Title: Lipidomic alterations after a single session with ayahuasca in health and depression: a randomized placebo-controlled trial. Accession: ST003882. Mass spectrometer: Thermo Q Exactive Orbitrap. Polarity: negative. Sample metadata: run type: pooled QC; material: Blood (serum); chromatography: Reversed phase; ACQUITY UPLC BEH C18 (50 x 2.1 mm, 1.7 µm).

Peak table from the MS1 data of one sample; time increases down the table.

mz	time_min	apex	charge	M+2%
209.004	10.02	1.2e5	-	-
742.299	10.02	9.3e4	-	-
217.014	10.03	3.4e5	-	-
216.988	10.03	1.6e5	-	-
132.868	10.03	1.5e5	-	-
259.119	10.04	1.5e5	-	-
126.905	10.04	1.4e5	-	-
285.207	10.04	1.3e5	-	-
465.280	10.05	3.2e5	-	-
779.591	10.05	2.2e5	-	-
159.103	10.05	1.1e5	-	-
866.592	10.06	2.9e5	-	-
621.583	10.06	2.6e5	-	-
826.560	10.06	1.9e5	-	-
465.352	10.06	1.2e5	-	-
200.174	10.06	1.1e5	-	-
585.331	10.07	2.9e5	-	-
550.529	10.07	2.1e5	-	-
723.287	10.07	1.9e5	-	-
689.557	10.07	1.8e5	-	-
637.306	10.07	1.5e5	-	-
363.203	10.07	1.5e5	-	-
173.118	10.07	1.2e5	-	-
507.478	10.09	1.5e5	-	-
346.879	10.09	1.4e5	-	-
243.160	10.10	1.4e5	-	-
359.084	10.10	1.4e5	-	-
317.197	10.11	1.5e5	-	-
331.176	10.11	1.4e5	-	-
490.250	10.11	1.3e5	-	-
665.583	10.12	1.8e5	-	-
461.240	10.12	1.7e5	-	-
268.902	10.12	1.6e5	-	-
486.310	10.13	2.0e5	-	-
178.096	10.13	1.7e5	-	-
677.609	10.13	1.4e5	-	-
369.301	10.15	1.9e5	-	-
301.166	10.15	1.6e5	-	-
283.192	10.16	1.8e5	-	-
465.431	10.16	1.8e5	-	-
334.993	10.16	1.5e5	-	-
354.014	10.16	1.5e5	-	-
363.043	10.16	1.5e5	-	-
343.176	10.16	1.4e5	-	-
561.326	10.17	3.0e5	-	-
304.964	10.17	2.2e5	-	-
448.336	10.17	1.7e5	-	-
828.282	10.17	1.7e5	-	-
327.254	10.17	1.5e5	-	-
804.263	10.18	1.9e5	-	-
168.020	10.18	1.9e5	-	-
644.357	10.18	1.4e5	-	-
537.313	10.20	3.2e5	-	-
141.011	10.20	3.0e5	-	-
538.306	10.20	1.6e5	-	-
289.129	10.20	1.4e5	-	-
447.334	10.21	4.2e5	-	-
380.033	10.21	3.7e5	-	-
923.583	10.21	2.4e5	-	-
257.140	10.22	2.1e5	-	-
135.045	10.22	2.0e5	-	-
301.078	10.22	1.9e5	-	-
497.316	10.22	1.8e5	-	-
767.287	10.23	2.2e5	-	-
501.417	10.23	1.4e5	-	-
403.234	10.23	1.3e5	-	-
816.532	10.23	1.3e5	-	-
276.932	10.24	2.1e5	-	-
437.276	10.24	1.8e5	-	-
387.203	10.25	2.1e5	-	-
867.595	10.25	2.0e5	-	-
421.299	10.25	1.8e5	-	-
200.174	10.25	1.6e5	-	-
512.856	10.27	2.2e5	-	-
357.192	10.27	1.8e5	-	-
750.304	10.27	1.7e5	-	-
389.077	10.28	3.9e5	-	-
689.558	10.28	3.8e5	-	-
409.405	10.28	3.2e5	-	-
287.045	10.28	2.5e5	-	-
366.271	10.28	2.3e5	-	-
334.993	10.28	1.8e5	-	-
257.052	10.28	1.7e5	-	-
825.309	10.28	1.5e5	-	-
353.343	10.29	2.5e5	-	-
449.098	10.29	2.4e5	-	-
403.197	10.29	2.2e5	-	-
306.027	10.29	2.1e5	-	-
468.837	10.29	2.1e5	-	-
300.263	10.29	2.1e5	-	-
415.198	10.29	1.8e5	-	-
378.985	10.29	1.7e5	-	-
141.023	10.30	3.2e5	-	-
239.129	10.30	2.6e5	-	-
300.912	10.30	2.2e5	-	-
556.857	10.30	2.0e5	-	-
315.145	10.31	3.1e5	-	-
203.983	10.31	2.1e5	-	-
442.980	10.33	3.2e5	-	-
187.098	10.33	2.0e5	-	-
516.811	10.33	1.7e5	-	-
922.580	10.34	3.5e5	-	-
312.899	10.34	3.3e5	-	-
779.591	10.34	3.1e5	-	-
371.868	10.34	2.3e5	-	-
287.912	10.34	2.1e5	-	-
534.821	10.34	2.0e5	-	-
402.998	10.34	2.0e5	-	-
604.253	10.34	1.9e5	-	-
377.004	10.34	1.9e5	-	-
301.166	10.34	1.7e5	-	-
431.229	10.35	2.9e5	-	-
870.616	10.35	2.7e5	-	-
200.945	10.35	2.6e5	-	-
268.902	10.35	2.4e5	-	-
192.139	10.35	1.9e5	-	-
215.010	10.35	1.8e5	-	-
667.317	10.36	2.4e5	-	-
459.327	10.36	2.2e5	-	-
345.156	10.36	1.9e5	-	-
407.265	10.36	1.8e5	-	-
363.203	10.36	1.6e5	-	-
536.388	10.37	2.4e5	-	-
224.023	10.37	2.4e5	-	-
101.061	10.37	1.9e5	-	-
378.985	10.37	1.8e5	-	-
213.026	10.39	3.9e5	-	-
973.784	10.39	3.7e5	-	-
744.296	10.39	2.7e5	-	-
825.307	10.39	1.9e5	-	-
393.268	10.40	2.8e5	-	-
819.313	10.40	2.5e5	-	-
373.011	10.40	2.4e5	-	-
632.843	10.40	2.4e5	-	-
430.836	10.40	2.4e5	-	-
369.301	10.40	2.4e5	-	-
418.955	10.40	2.2e5	-	-
306.027	10.40	1.9e5	-	-
289.130	10.40	1.7e5	-	-
802.265	10.41	4.1e5	-	-
255.949	10.41	3.9e5	-	-
733.566	10.41	2.9e5	-	-
329.161	10.41	2.7e5	-	-
521.279	10.41	2.7e5	-	-
471.282	10.41	2.5e5	-	-
199.098	10.41	2.4e5	-	-
228.045	10.42	3.3e5	-	-
314.873	10.42	3.2e5	-	-
141.012	10.42	2.9e5	-	-
338.914	10.42	2.5e5	-	-
174.992	10.42	2.3e5	-	-
360.017	10.42	2.2e5	-	-
125.043	10.42	2.1e5	-	-
465.040	10.42	1.7e5	-	-
336.952	10.43	3.9e5	-	-
769.317	10.43	2.8e5	-	-
351.221	10.43	2.6e5	-	-
644.357	10.43	2.2e5	-	-
402.000	10.43	2.2e5	-	-
396.877	10.44	3.4e5	-	-
617.268	10.44	3.0e5	-	-
254.907	10.44	2.8e5	-	-
695.630	10.44	2.7e5	-	-
661.614	10.44	2.4e5	-	-
346.879	10.44	1.9e5	-	-
317.197	10.44	1.8e5	-	-
765.341	10.46	3.7e5	1	-
375.895	10.46	3.6e5	-	-
550.840	10.46	3.5e5	-	-
301.011	10.46	2.6e5	-	-
828.283	10.46	2.4e5	-	-
437.277	10.47	3.0e5	-	-
217.108	10.47	2.9e5	-	-
304.964	10.47	2.7e5	-	-
435.861	10.47	2.5e5	-	-
242.176	10.47	2.5e5	-	-
300.912	10.47	2.5e5	-	-
198.976	10.47	2.3e5	-	-
141.053	10.47	1.8e5	-	-
676.293	10.48	3.6e5	-	-
202.030	10.48	3.6e5	-	-
459.327	10.48	3.1e5	-	-
269.013	10.48	2.5e5	-	-
354.926	10.48	2.5e5	-	-
438.967	10.48	2.4e5	-	-
140.972	10.48	2.1e5	-	-
603.325	10.48	1.7e5	-	-
473.280	10.48	1.6e5	-	-
616.271	10.49	3.6e5	-	-
619.351	10.49	3.5e5	-	-
621.208	10.49	3.4e5	-	-
711.343	10.49	2.9e5	-	-
734.568	10.49	2.7e5	-	-
449.098	10.49	2.5e5	-	-
592.922	10.49	2.4e5	-	-
549.525	10.49	2.4e5	-	-
819.312	10.49	2.3e5	-	-
375.167	10.49	2.0e5	-	-
113.061	10.49	1.9e5	-	-
355.011	10.50	4.0e5	-	-
